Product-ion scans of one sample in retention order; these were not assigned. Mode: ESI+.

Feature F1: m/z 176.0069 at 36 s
m/z: 97.9943, 98.9919, 99.9893, 101.0027, 101.9966, 107.0002, 108.9954, 116.0047, 117.0041, 118.0028, 125.0095, 130.0834, 134.9829, 137.0010, 137.9989, 138.9940, 146.0063, 147.0046
Relative intensity: 389, 47, 103, 197, 46, 800, 50, 1000, 152, 97, 152, 49, 47, 546, 86, 44, 678, 116

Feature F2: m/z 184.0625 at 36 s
m/z: 105.9820, 106.0541, 114.9858, 116.9084, 123.9908, 124.9841, 125.9869, 134.9183, 143.9889, 144.9870, 145.9841, 149.9433, 150.9522, 152.9280, 153.9919, 154.9895, 182.0571, 184.0639
Relative intensity: 143, 84, 305, 212, 366, 117, 99, 183, 183, 1000, 198, 118, 156, 80, 91, 129, 126, 185

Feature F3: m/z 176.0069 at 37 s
m/z: 90.9859, 97.9954, 98.9908, 99.9875, 101.0022, 106.9996, 107.9959, 108.9953, 116.0060, 117.0037, 125.0101, 137.0007, 137.9961, 139.0084, 140.0053, 146.0058, 147.0028, 148.0002
Relative intensity: 33, 364, 41, 68, 123, 626, 91, 63, 1000, 84, 103, 558, 43, 42, 42, 640, 109, 26

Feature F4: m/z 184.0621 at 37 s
m/z: 105.9784, 114.9847, 115.9829, 116.9086, 123.9898, 124.9920, 134.9181, 136.0782, 144.9871, 145.9854, 146.9817, 149.9411, 150.9456, 152.9292, 154.9955, 166.0928, 167.9415, 184.0586
Relative intensity: 163, 245, 86, 137, 327, 110, 290, 101, 1000, 283, 90, 98, 83, 79, 114, 77, 122, 99

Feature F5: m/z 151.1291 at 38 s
m/z: 105.0631, 106.0621, 114.0046, 120.0797, 121.0828, 122.0942, 123.0052, 130.0059, 132.0786, 134.0955, 135.0290, 135.1040, 136.1034, 138.0153, 149.0593, 149.1152, 151.1296
Relative intensity: 21, 24, 40, 76, 47, 55, 24, 21, 45, 411, 31, 1000, 171, 23, 27, 33, 344

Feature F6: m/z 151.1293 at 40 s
m/z: 106.0663, 118.0648, 120.0795, 121.0826, 122.0864, 134.0955, 135.1033, 136.1066, 137.1051, 151.1266
Relative intensity: 27, 25, 84, 35, 26, 302, 1000, 130, 26, 177

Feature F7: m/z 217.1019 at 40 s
m/z: 97.9941, 99.9854, 106.9997, 107.9992, 108.9984, 116.0046, 117.0027, 125.0087, 136.9998, 137.9954, 138.9995, 140.0114, 146.0062, 147.0034, 148.0027, 176.0070, 177.0040, 217.1028
Relative intensity: 142, 48, 414, 43, 64, 590, 98, 36, 902, 194, 69, 135, 1000, 286, 73, 240, 97, 109

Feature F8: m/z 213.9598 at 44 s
m/z: 90.9861, 97.9956, 106.9995, 107.9948, 108.9961, 116.0055, 117.0042, 125.0142, 137.0004, 137.9985, 138.9927, 146.0074, 147.0043, 176.0066, 177.0026
Relative intensity: 30, 149, 293, 26, 24, 465, 46, 66, 741, 90, 29, 1000, 113, 196, 66

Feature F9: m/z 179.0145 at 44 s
m/z: 97.9950, 98.9918, 101.0040, 102.0019, 107.0001, 107.9970, 108.9972, 110.0098, 116.0056, 117.0019, 117.9989, 137.9958, 138.9963, 140.0081, 141.0051, 146.0036, 147.0040, 159.0034
Relative intensity: 109, 102, 1000, 70, 244, 230, 94, 204, 223, 261, 147, 168, 81, 576, 125, 181, 241, 69

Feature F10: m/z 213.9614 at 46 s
m/z: 90.9846, 97.9951, 98.9882, 99.9890, 106.9988, 108.0005, 116.0051, 117.0037, 125.0089, 137.0005, 137.9976, 146.0070, 147.0039, 176.0086, 177.0062
Relative intensity: 44, 205, 54, 24, 357, 22, 564, 31, 49, 706, 103, 1000, 162, 302, 65

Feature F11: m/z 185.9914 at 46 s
m/z: 105.9812, 114.9861, 115.9830, 116.9086, 123.9920, 124.9923, 127.9921, 134.9199, 137.9759, 144.9883, 145.9854, 146.9832, 153.9578, 154.9958, 155.9926, 157.9893, 158.9486, 168.9561
Relative intensity: 146, 493, 143, 224, 339, 245, 143, 426, 156, 1000, 400, 289, 190, 290, 167, 154, 149, 271

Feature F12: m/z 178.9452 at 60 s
m/z: 97.9954, 98.9909, 99.9902, 101.0029, 102.9972, 106.9988, 107.9969, 108.9978, 110.0093, 116.0050, 117.0023, 118.0032, 136.9997, 137.9987, 138.9997, 140.0105, 141.0120, 147.0056
Relative intensity: 130, 174, 139, 1000, 150, 238, 202, 290, 304, 398, 361, 220, 184, 335, 126, 570, 197, 255

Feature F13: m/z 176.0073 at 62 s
m/z: 90.9843, 97.9947, 98.9903, 99.9892, 101.0022, 107.0002, 107.9971, 108.9936, 116.0053, 117.0043, 117.9986, 125.0117, 137.0006, 137.9976, 138.9964, 146.0075, 147.0026, 155.0139
Relative intensity: 66, 419, 90, 82, 95, 817, 113, 68, 1000, 51, 37, 198, 583, 77, 46, 740, 94, 46

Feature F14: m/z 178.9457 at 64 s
m/z: 99.9916, 101.0034, 103.0040, 107.9954, 108.9936, 110.0081, 116.0049, 117.0036, 118.0028, 126.0062, 127.0154, 137.0023, 138.0004, 140.0086, 141.0124, 146.0055, 147.0053, 148.0017
Relative intensity: 162, 1000, 174, 298, 148, 177, 286, 328, 120, 140, 114, 159, 197, 466, 237, 183, 281, 119

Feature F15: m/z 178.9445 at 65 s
m/z: 97.9932, 98.9943, 101.0034, 102.0106, 102.9978, 106.9975, 108.9942, 116.0026, 117.0026, 118.0036, 119.0142, 137.9991, 138.9923, 140.0082, 141.0112, 146.0068, 147.0025, 148.0017
Relative intensity: 168, 198, 1000, 109, 111, 171, 102, 243, 211, 101, 130, 179, 105, 426, 114, 211, 197, 139

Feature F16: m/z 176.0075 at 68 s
m/z: 97.9948, 98.9908, 99.9892, 101.0047, 107.0003, 107.9950, 108.9975, 116.0053, 117.0038, 119.9237, 125.0101, 137.0010, 137.9972, 138.9969, 140.0067, 146.0064, 147.0037, 148.0009
Relative intensity: 418, 51, 38, 45, 676, 96, 52, 1000, 113, 39, 126, 518, 106, 51, 45, 539, 80, 35

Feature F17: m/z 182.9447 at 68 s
m/z: 105.9819, 114.9851, 115.9768, 116.9077, 123.9909, 124.9893, 134.9194, 144.9875, 145.9859, 149.9461, 150.9333, 150.9551, 152.9326, 153.9618, 153.9951, 165.9204, 165.9511, 167.9564
Relative intensity: 134, 385, 134, 140, 456, 119, 442, 1000, 407, 162, 106, 158, 161, 116, 174, 103, 109, 111

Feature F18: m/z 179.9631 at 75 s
m/z: 92.9847, 98.9958, 99.9853, 101.0032, 101.9974, 102.9976, 110.0090, 116.0055, 117.9986, 119.9991, 138.9933, 140.0097, 141.0093, 142.9721, 147.0045, 148.0033, 159.0074, 174.9886
Relative intensity: 61, 75, 106, 1000, 63, 54, 121, 167, 114, 62, 54, 445, 108, 56, 102, 183, 105, 57

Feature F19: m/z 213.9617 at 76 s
m/z: 89.9793, 97.9932, 99.9866, 107.0002, 108.0003, 116.0057, 117.0003, 125.0084, 129.9871, 136.9993, 137.9954, 139.0698, 146.0069, 147.0065, 155.0087, 176.0076, 176.0517, 177.0066
Relative intensity: 39, 164, 24, 225, 76, 545, 53, 70, 23, 534, 96, 31, 1000, 99, 47, 260, 24, 100

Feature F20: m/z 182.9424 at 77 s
m/z: 102.9980, 105.9761, 106.9755, 114.9865, 116.9142, 123.9899, 134.9182, 136.9230, 144.9858, 145.9817, 149.9464, 150.9511, 152.9272, 154.9093, 154.9916, 162.9799, 167.9503, 168.9564
Relative intensity: 88, 148, 155, 225, 139, 82, 298, 90, 1000, 217, 99, 141, 153, 96, 230, 133, 114, 140

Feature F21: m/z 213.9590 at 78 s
m/z: 89.9851, 92.0276, 97.9947, 98.9945, 99.9889, 106.9995, 108.9930, 116.0036, 116.9989, 125.0092, 136.9672, 136.9986, 137.0884, 137.9992, 146.0062, 147.0042, 176.0049, 177.0052
Relative intensity: 33, 28, 130, 31, 26, 419, 37, 498, 77, 67, 38, 665, 22, 106, 1000, 105, 231, 42

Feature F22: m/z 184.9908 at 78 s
m/z: 105.9812, 113.9885, 114.9848, 116.9097, 119.9275, 123.9921, 134.9188, 144.9867, 145.9849, 149.9445, 150.9528, 152.9299, 153.9592, 153.9900, 154.9901, 167.9481, 168.9474, 182.9316
Relative intensity: 132, 129, 382, 231, 121, 314, 318, 1000, 217, 117, 148, 178, 155, 134, 163, 168, 124, 141

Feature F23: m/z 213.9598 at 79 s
m/z: 90.9834, 97.9948, 99.9801, 106.9991, 107.9964, 108.9927, 116.0044, 117.0048, 125.0128, 126.0088, 136.9991, 137.0441, 137.9968, 146.0070, 147.0027, 148.0904, 176.0082, 177.0092
Relative intensity: 42, 321, 33, 338, 101, 37, 709, 123, 117, 33, 1000, 31, 191, 908, 135, 29, 315, 59

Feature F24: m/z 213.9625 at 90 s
m/z: 90.9841, 97.9939, 98.9835, 106.9987, 107.9958, 116.0062, 117.0014, 125.0067, 126.0103, 136.9118, 136.9998, 137.9953, 138.9932, 146.0073, 147.0040, 155.0054, 176.0063, 176.9998
Relative intensity: 40, 102, 24, 223, 49, 296, 24, 75, 58, 25, 602, 67, 20, 1000, 130, 27, 310, 71

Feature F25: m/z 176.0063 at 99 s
m/z: 89.9799, 90.9908, 97.9940, 98.9948, 99.9919, 106.9991, 107.9987, 108.9897, 116.0045, 117.0033, 118.0030, 125.0093, 129.9892, 136.9993, 137.9982, 146.0066, 147.0027, 148.0000
Relative intensity: 43, 47, 495, 154, 67, 890, 257, 61, 1000, 121, 120, 186, 63, 313, 79, 663, 98, 61

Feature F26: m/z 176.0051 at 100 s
m/z: 90.9860, 97.9945, 98.9886, 100.9967, 106.9988, 107.9924, 108.9975, 116.0051, 117.0015, 117.9981, 119.9951, 125.0114, 136.9994, 137.9978, 138.9929, 146.0055, 147.0022, 148.0003
Relative intensity: 51, 483, 57, 41, 744, 116, 66, 1000, 110, 72, 47, 188, 732, 158, 42, 846, 210, 42

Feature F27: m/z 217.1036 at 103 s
m/z: 90.9849, 97.9941, 106.9995, 107.9957, 108.9956, 116.0050, 117.0050, 125.0113, 136.9979, 137.9991, 146.0070, 147.0022, 147.9995, 149.0061, 150.0028, 176.0074, 177.0013, 217.1049
Relative intensity: 120, 168, 369, 234, 177, 1000, 110, 154, 714, 211, 973, 248, 132, 107, 112, 343, 227, 149

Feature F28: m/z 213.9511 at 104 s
m/z: 97.9960, 98.9835, 106.9998, 107.9893, 108.9940, 116.0049, 117.0030, 125.0108, 126.0096, 136.9991, 137.9274, 137.9903, 146.0059, 147.0035, 176.0062, 177.0000
Relative intensity: 445, 37, 329, 33, 35, 543, 95, 88, 36, 504, 35, 118, 1000, 169, 346, 38

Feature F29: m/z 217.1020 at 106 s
m/z: 90.9787, 97.9946, 99.9925, 106.9992, 107.9973, 108.9950, 116.0069, 117.0009, 136.9994, 137.9946, 140.0124, 146.0063, 147.0033, 159.0031, 176.0092, 177.0032, 178.0038, 217.1021
Relative intensity: 98, 208, 92, 220, 111, 95, 523, 78, 536, 185, 115, 1000, 218, 62, 84, 76, 86, 108

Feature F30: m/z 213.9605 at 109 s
m/z: 89.9836, 97.9955, 98.9896, 106.9986, 108.0003, 108.9328, 116.0047, 116.9998, 125.0117, 137.0005, 137.9963, 138.9538, 146.0068, 147.0027, 148.0083, 155.0163, 176.0053, 177.0059
Relative intensity: 47, 319, 101, 502, 51, 61, 548, 96, 89, 879, 253, 68, 1000, 242, 107, 92, 633, 126

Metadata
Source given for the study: Fungi
Instrument: maXis
Study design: A collection of fungal isolates from varied environments profiled by LC-MS on a maXis instrument for the GNPS platform.
Run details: method: maXis
Study: Fungi Collection
MassIVE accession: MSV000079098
